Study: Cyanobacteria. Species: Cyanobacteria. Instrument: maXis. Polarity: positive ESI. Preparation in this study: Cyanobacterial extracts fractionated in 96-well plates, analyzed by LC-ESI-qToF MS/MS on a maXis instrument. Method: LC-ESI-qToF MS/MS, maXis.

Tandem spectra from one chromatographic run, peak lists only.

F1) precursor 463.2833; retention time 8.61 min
picco 158.960 int. 61.94; picco 199.976 int. 77.80; picco 202.922 int. 58.77; picco 239.240 int. 68.29; picco 242.279 int. 74.63; picco 246.157 int. 57.17; picco 251.238 int. 73.06; picco 294.297 int. 66.68; picco 321.249 int. 100.00; picco 379.133 int. 68.29
picco 383.150 int. 58.77; picco 401.160 int. 61.94; picco 419.295 int. 69.85; picco 420.718 int. 90.52; picco 435.227 int. 73.06; picco 441.264 int. 71.46; picco 461.326 int. 60.34; picco 461.380 int. 66.68

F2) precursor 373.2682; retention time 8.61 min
picco 132.101 int. 15.84; picco 177.065 int. 7.23; picco 248.941 int. 5.74; picco 309.894 int. 5.05; picco 325.103 int. 5.28; picco 338.215 int. 5.51; picco 348.248 int. 6.32; picco 351.249 int. 14.36; picco 351.747 int. 10.33; picco 352.248 int. 10.22
picco 352.322 int. 7.92; picco 352.659 int. 6.66; picco 354.261 int. 8.73; picco 355.389 int. 5.74; picco 357.253 int. 5.86; picco 370.300 int. 6.32; picco 371.166 int. 8.04; picco 373.268 int. 100.00

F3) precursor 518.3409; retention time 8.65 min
picco 249.167 int. 30.66; picco 322.742 int. 36.66; picco 342.320 int. 36.66; picco 374.362 int. 31.33; picco 383.824 int. 30.66; picco 433.232 int. 31.33; picco 434.231 int. 32.65; picco 435.260 int. 31.33; picco 447.208 int. 46.66; picco 472.844 int. 31.33
picco 480.229 int. 31.33; picco 493.256 int. 47.32; picco 507.350 int. 34.67; picco 507.848 int. 31.99; picco 516.367 int. 53.98; picco 516.407 int. 50.66; picco 516.473 int. 32.65; picco 518.338 int. 100.00

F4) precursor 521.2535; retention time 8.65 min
picco 283.054 int. 8.37; picco 345.087 int. 8.22; picco 356.331 int. 16.43; picco 357.325 int. 10.74; picco 374.335 int. 9.80; picco 434.250 int. 12.32; picco 447.219 int. 27.17; picco 448.221 int. 15.00; picco 449.272 int. 12.16; picco 461.232 int. 10.90
picco 465.254 int. 8.53; picco 492.204 int. 11.06; picco 493.210 int. 8.69; picco 493.261 int. 36.65; picco 494.269 int. 16.75; picco 518.416 int. 10.11; picco 518.845 int. 12.48; picco 521.254 int. 100.00

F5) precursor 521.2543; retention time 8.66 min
picco 221.156 int. 6.57; picco 271.142 int. 5.03; picco 319.152 int. 5.51; picco 355.100 int. 5.03; picco 356.327 int. 10.35; picco 419.215 int. 5.90; picco 434.262 int. 5.03; picco 447.212 int. 17.41; picco 454.402 int. 6.96; picco 461.241 int. 6.09
picco 492.221 int. 11.90; picco 493.260 int. 19.92; picco 494.250 int. 7.35; picco 495.248 int. 6.48; picco 518.346 int. 8.51; picco 518.845 int. 9.96; picco 519.339 int. 5.51; picco 521.254 int. 100.00

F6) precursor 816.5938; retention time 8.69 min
picco 91.057 int. 9.11; picco 304.199 int. 8.25; picco 319.227 int. 23.36; picco 415.286 int. 15.98; picco 431.277 int. 9.11; picco 474.915 int. 8.76; picco 525.801 int. 8.59; picco 591.485 int. 8.25; picco 643.838 int. 11.85; picco 713.529 int. 39.70
picco 714.537 int. 19.07; picco 729.526 int. 100.00; picco 730.535 int. 39.70; picco 731.539 int. 23.71; picco 757.515 int. 18.55; picco 758.528 int. 9.11; picco 775.933 int. 9.97; picco 816.593 int. 93.12

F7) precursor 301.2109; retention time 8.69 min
picco 113.935 int. 6.57; picco 117.090 int. 7.46; picco 118.065 int. 9.23; picco 133.088 int. 8.17; picco 144.148 int. 7.81; picco 173.149 int. 9.59; picco 213.054 int. 9.41; picco 238.219 int. 6.40; picco 239.234 int. 8.70; picco 240.240 int. 6.57
picco 253.243 int. 6.57; picco 257.245 int. 9.59; picco 258.252 int. 31.98; picco 259.274 int. 8.70; picco 276.255 int. 5.33; picco 299.097 int. 6.57; picco 301.209 int. 100.00

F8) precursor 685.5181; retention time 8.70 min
picco 253.189 int. 6.82; picco 317.204 int. 5.48; picco 387.240 int. 5.24; picco 414.277 int. 7.06; picco 422.247 int. 5.24; picco 427.889 int. 5.48; picco 459.259 int. 5.73; picco 471.227 int. 5.97; picco 471.767 int. 6.09; picco 531.306 int. 5.36
picco 535.264 int. 5.60; picco 543.472 int. 6.70; picco 624.283 int. 5.73; picco 647.428 int. 5.97; picco 665.570 int. 7.79; picco 683.427 int. 16.08; picco 683.512 int. 25.95; picco 685.518 int. 100.00

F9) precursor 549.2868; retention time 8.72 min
picco 97.030 int. 8.97; picco 107.088 int. 8.38; picco 295.193 int. 9.12; picco 317.249 int. 7.50; picco 414.285 int. 8.38; picco 422.247 int. 9.41; picco 435.253 int. 14.27; picco 447.223 int. 15.15; picco 447.268 int. 8.68; picco 450.275 int. 7.65
picco 476.217 int. 10.30; picco 507.270 int. 15.44; picco 520.249 int. 18.38; picco 521.285 int. 15.30; picco 522.299 int. 12.21; picco 534.260 int. 9.70; picco 535.257 int. 7.79; picco 549.284 int. 100.00

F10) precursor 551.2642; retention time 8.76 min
picco 435.251 int. 3.68; picco 447.213 int. 5.30; picco 448.224 int. 4.70; picco 461.239 int. 3.68; picco 463.208 int. 6.79; picco 476.217 int. 5.12; picco 477.226 int. 4.19; picco 503.239 int. 4.19; picco 504.245 int. 3.91; picco 507.275 int. 5.49
picco 508.295 int. 3.86; picco 520.249 int. 8.75; picco 521.252 int. 14.71; picco 535.258 int. 4.42; picco 548.240 int. 7.07; picco 548.476 int. 3.58; picco 549.280 int. 90.33; picco 551.264 int. 100.00

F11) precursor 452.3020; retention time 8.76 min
picco 128.958 int. 34.96; picco 129.986 int. 21.47; picco 176.825 int. 30.05; picco 210.118 int. 25.15; picco 232.124 int. 24.54; picco 283.138 int. 24.54; picco 343.215 int. 30.66; picco 381.310 int. 23.93; picco 384.328 int. 24.54; picco 410.172 int. 25.15
picco 429.781 int. 27.00; picco 435.248 int. 29.44; picco 450.391 int. 17.79; picco 450.456 int. 18.41; picco 452.305 int. 100.00

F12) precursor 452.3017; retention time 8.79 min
picco 131.002 int. 32.42; picco 142.132 int. 33.79; picco 189.011 int. 27.03; picco 259.081 int. 27.71; picco 303.107 int. 31.76; picco 346.201 int. 35.82; picco 371.203 int. 27.71; picco 372.289 int. 27.71; picco 383.337 int. 31.08; picco 385.835 int. 30.40
picco 413.266 int. 72.95; picco 441.327 int. 48.66; picco 449.303 int. 29.74; picco 450.206 int. 34.45; picco 450.273 int. 33.11; picco 450.311 int. 27.03; picco 450.395 int. 27.71; picco 452.303 int. 100.00

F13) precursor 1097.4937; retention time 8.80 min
picco 255.188 int. 6.28; picco 418.879 int. 5.40; picco 503.255 int. 8.26; picco 521.261 int. 6.61; picco 533.253 int. 42.19; picco 534.257 int. 14.65; picco 535.274 int. 34.13; picco 536.275 int. 25.12; picco 536.320 int. 7.16; picco 537.280 int. 6.28
picco 545.901 int. 6.50; picco 547.242 int. 9.03; picco 548.234 int. 5.40; picco 549.247 int. 100.00; picco 550.247 int. 31.18; picco 551.249 int. 10.35; picco 572.261 int. 5.95; picco 749.409 int. 5.40

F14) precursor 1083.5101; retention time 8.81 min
picco 331.746 int. 1.09; picco 498.798 int. 1.09; picco 533.128 int. 1.13; picco 533.254 int. 21.58; picco 534.258 int. 12.04; picco 534.331 int. 1.29; picco 535.270 int. 100.00; picco 536.273 int. 44.41; picco 537.274 int. 10.31; picco 538.287 int. 2.06
picco 549.245 int. 1.98; picco 550.244 int. 2.02; picco 557.257 int. 1.35; picco 632.160 int. 1.07

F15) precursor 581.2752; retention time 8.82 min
picco 251.150 int. 10.35; picco 423.249 int. 9.31; picco 449.246 int. 11.38; picco 450.236 int. 14.31; picco 461.227 int. 10.17; picco 476.218 int. 24.32; picco 476.386 int. 9.48; picco 477.223 int. 21.73; picco 521.253 int. 12.24; picco 537.239 int. 20.52
picco 549.251 int. 51.22; picco 550.253 int. 23.79; picco 551.255 int. 15.34; picco 552.266 int. 9.48; picco 579.231 int. 33.45; picco 579.291 int. 13.79; picco 579.383 int. 14.31; picco 581.275 int. 100.00

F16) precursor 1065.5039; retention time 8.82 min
picco 533.255 int. 11.86; picco 534.259 int. 9.52; picco 535.271 int. 100.00; picco 536.273 int. 22.55; picco 537.276 int. 2.67

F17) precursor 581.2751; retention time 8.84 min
picco 426.383 int. 7.28; picco 435.215 int. 8.75; picco 476.224 int. 7.89; picco 477.226 int. 13.32; picco 490.226 int. 9.86; picco 521.214 int. 10.97; picco 521.250 int. 12.08; picco 522.262 int. 8.26; picco 534.255 int. 7.03; picco 537.285 int. 7.28
picco 538.301 int. 10.24; picco 549.246 int. 32.06; picco 550.254 int. 16.27; picco 551.265 int. 9.86; picco 552.247 int. 7.52; picco 553.271 int. 9.86; picco 579.232 int. 27.98; picco 581.275 int. 100.00

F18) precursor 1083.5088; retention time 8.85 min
picco 383.099 int. 4.38; picco 488.714 int. 5.87; picco 508.287 int. 4.16; picco 533.248 int. 11.63; picco 534.256 int. 6.83; picco 534.537 int. 4.48; picco 535.272 int. 100.00; picco 536.274 int. 43.75; picco 537.273 int. 13.55; picco 547.496 int. 4.38
picco 550.255 int. 7.04; picco 551.265 int. 10.57; picco 553.281 int. 6.19; picco 557.260 int. 4.80; picco 573.228 int. 8.86; picco 675.502 int. 4.59; picco 997.434 int. 4.48; picco 1083.524 int. 4.27

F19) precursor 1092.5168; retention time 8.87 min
picco 189.120 int. 3.89; picco 463.242 int. 4.15; picco 513.263 int. 5.54; picco 533.252 int. 6.32; picco 535.273 int. 25.27; picco 536.274 int. 13.93; picco 544.232 int. 4.24; picco 550.260 int. 5.10; picco 557.250 int. 100.00; picco 558.253 int. 28.71
picco 559.254 int. 10.55; picco 562.289 int. 5.10; picco 565.246 int. 3.55; picco 573.213 int. 3.72; picco 589.181 int. 4.06; picco 702.947 int. 3.72; picco 920.544 int. 3.98; picco 1092.501 int. 6.14

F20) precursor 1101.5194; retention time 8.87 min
picco 162.819 int. 5.73; picco 448.800 int. 6.93; picco 477.220 int. 16.00; picco 534.257 int. 11.73; picco 535.269 int. 100.00; picco 536.273 int. 50.00; picco 537.267 int. 10.27; picco 549.252 int. 17.47; picco 550.252 int. 12.67; picco 551.257 int. 29.47
picco 552.266 int. 6.27; picco 566.297 int. 6.13; picco 567.257 int. 25.85; picco 568.264 int. 16.93; picco 579.235 int. 7.46; picco 580.242 int. 7.20; picco 601.203 int. 9.47; picco 1097.582 int. 6.13

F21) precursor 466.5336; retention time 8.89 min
picco 167.086 int. 6.71; picco 175.143 int. 7.75; picco 179.142 int. 7.75; picco 226.183 int. 6.88; picco 253.119 int. 8.09; picco 293.196 int. 7.40; picco 299.087 int. 8.44; picco 301.169 int. 10.16; picco 328.228 int. 8.61; picco 331.924 int. 9.30
picco 337.111 int. 7.57; picco 425.274 int. 6.54; picco 427.378 int. 7.57; picco 463.272 int. 9.12; picco 463.783 int. 9.64; picco 464.296 int. 11.71; picco 464.415 int. 7.40; picco 466.531 int. 100.00

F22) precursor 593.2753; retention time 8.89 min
picco 107.088 int. 7.12; picco 266.203 int. 6.14; picco 294.318 int. 6.02; picco 366.307 int. 7.00; picco 422.267 int. 5.90; picco 435.252 int. 8.97; picco 447.215 int. 10.69; picco 476.151 int. 12.29; picco 514.413 int. 5.90; picco 525.284 int. 6.39
picco 527.381 int. 5.90; picco 535.265 int. 30.71; picco 536.272 int. 11.18; picco 565.278 int. 11.43; picco 589.858 int. 7.98; picco 591.285 int. 7.98; picco 591.322 int. 7.12; picco 593.275 int. 100.00

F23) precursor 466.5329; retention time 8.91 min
picco 122.095 int. 2.86; picco 129.988 int. 3.21; picco 157.076 int. 2.98; picco 278.104 int. 2.74; picco 305.874 int. 3.21; picco 326.223 int. 2.92; picco 350.130 int. 2.68; picco 360.185 int. 3.09; picco 387.197 int. 3.03; picco 399.154 int. 2.86
picco 442.704 int. 3.33; picco 443.206 int. 3.75; picco 448.109 int. 2.80; picco 463.779 int. 7.50; picco 464.273 int. 4.23; picco 464.401 int. 4.28; picco 464.785 int. 3.21; picco 466.535 int. 100.00

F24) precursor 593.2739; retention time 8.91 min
picco 115.087 int. 8.06; picco 420.241 int. 8.69; picco 447.223 int. 17.38; picco 507.281 int. 13.75; picco 508.274 int. 9.00; picco 518.216 int. 8.37; picco 535.270 int. 49.29; picco 536.273 int. 25.59; picco 537.252 int. 12.95; picco 538.259 int. 7.90
picco 563.310 int. 8.37; picco 565.292 int. 16.59; picco 589.727 int. 8.53; picco 590.411 int. 11.53; picco 591.202 int. 8.06; picco 591.292 int. 18.64; picco 591.351 int. 10.90; picco 593.273 int. 100.00

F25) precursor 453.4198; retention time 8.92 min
picco 105.073 int. 9.00; picco 181.052 int. 8.11; picco 249.110 int. 8.64; picco 252.258 int. 7.23; picco 262.011 int. 8.11; picco 280.282 int. 7.76; picco 282.271 int. 9.34; picco 284.288 int. 6.88; picco 334.288 int. 10.58; picco 352.289 int. 9.17
picco 353.276 int. 8.64; picco 383.340 int. 7.23; picco 397.371 int. 8.47; picco 435.792 int. 7.59; picco 447.318 int. 6.88; picco 451.389 int. 7.23; picco 451.778 int. 9.17; picco 453.416 int. 100.00

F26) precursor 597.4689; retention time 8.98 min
picco 193.091 int. 1.35; picco 311.286 int. 1.82; picco 340.301 int. 1.42; picco 348.311 int. 1.42; picco 432.764 int. 1.92; picco 438.289 int. 1.48; picco 525.279 int. 1.35; picco 560.227 int. 1.54; picco 586.783 int. 1.54; picco 591.996 int. 1.95
picco 592.636 int. 1.35; picco 594.260 int. 1.42; picco 594.292 int. 1.35; picco 594.459 int. 2.36; picco 594.658 int. 1.45; picco 595.252 int. 2.01; picco 595.376 int. 11.36; picco 597.468 int. 100.00

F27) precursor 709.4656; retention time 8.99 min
picco 224.132 int. 4.94; picco 226.958 int. 6.33; picco 298.275 int. 4.94; picco 381.162 int. 6.58; picco 397.208 int. 5.44; picco 419.258 int. 5.70; picco 419.340 int. 5.32; picco 423.204 int. 5.06; picco 444.456 int. 6.08; picco 456.839 int. 5.82
picco 477.790 int. 6.20; picco 581.333 int. 6.08; picco 621.516 int. 7.21; picco 639.396 int. 13.16; picco 705.513 int. 6.08; picco 706.525 int. 6.84; picco 707.519 int. 8.23; picco 709.467 int. 100.00

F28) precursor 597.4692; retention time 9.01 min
picco 198.981 int. 0.96; picco 226.958 int. 1.44; picco 231.164 int. 0.86; picco 247.164 int. 0.86; picco 310.248 int. 0.86; picco 313.101 int. 0.87; picco 362.937 int. 0.93; picco 410.781 int. 0.84; picco 419.246 int. 0.91; picco 425.685 int. 1.07
picco 449.261 int. 0.84; picco 475.965 int. 0.84; picco 510.282 int. 0.87; picco 516.243 int. 0.89; picco 594.273 int. 1.05; picco 595.290 int. 2.44; picco 595.379 int. 8.54; picco 597.470 int. 100.00

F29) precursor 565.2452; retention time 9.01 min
picco 313.284 int. 10.80; picco 420.232 int. 17.60; picco 436.262 int. 7.86; picco 452.217 int. 11.04; picco 453.229 int. 10.44; picco 463.174 int. 8.57; picco 463.216 int. 7.75; picco 465.217 int. 9.74; picco 471.214 int. 7.51; picco 477.260 int. 9.98
picco 478.189 int. 9.27; picco 493.253 int. 11.04; picco 503.249 int. 9.16; picco 504.249 int. 10.33; picco 521.251 int. 14.20; picco 522.255 int. 7.39; picco 563.306 int. 14.90; picco 565.243 int. 100.00

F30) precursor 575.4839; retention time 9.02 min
picco 109.104 int. 12.02; picco 113.099 int. 10.02; picco 125.134 int. 9.18; picco 137.130 int. 14.36; picco 179.175 int. 12.02; picco 211.202 int. 9.35; picco 217.968 int. 10.52; picco 389.411 int. 25.05; picco 390.413 int. 12.02; picco 407.422 int. 100.00
picco 408.427 int. 25.22; picco 409.431 int. 15.53; picco 425.434 int. 25.37; picco 426.435 int. 10.69; picco 443.446 int. 38.89; picco 444.447 int. 17.53; picco 523.322 int. 10.18; picco 572.460 int. 11.85
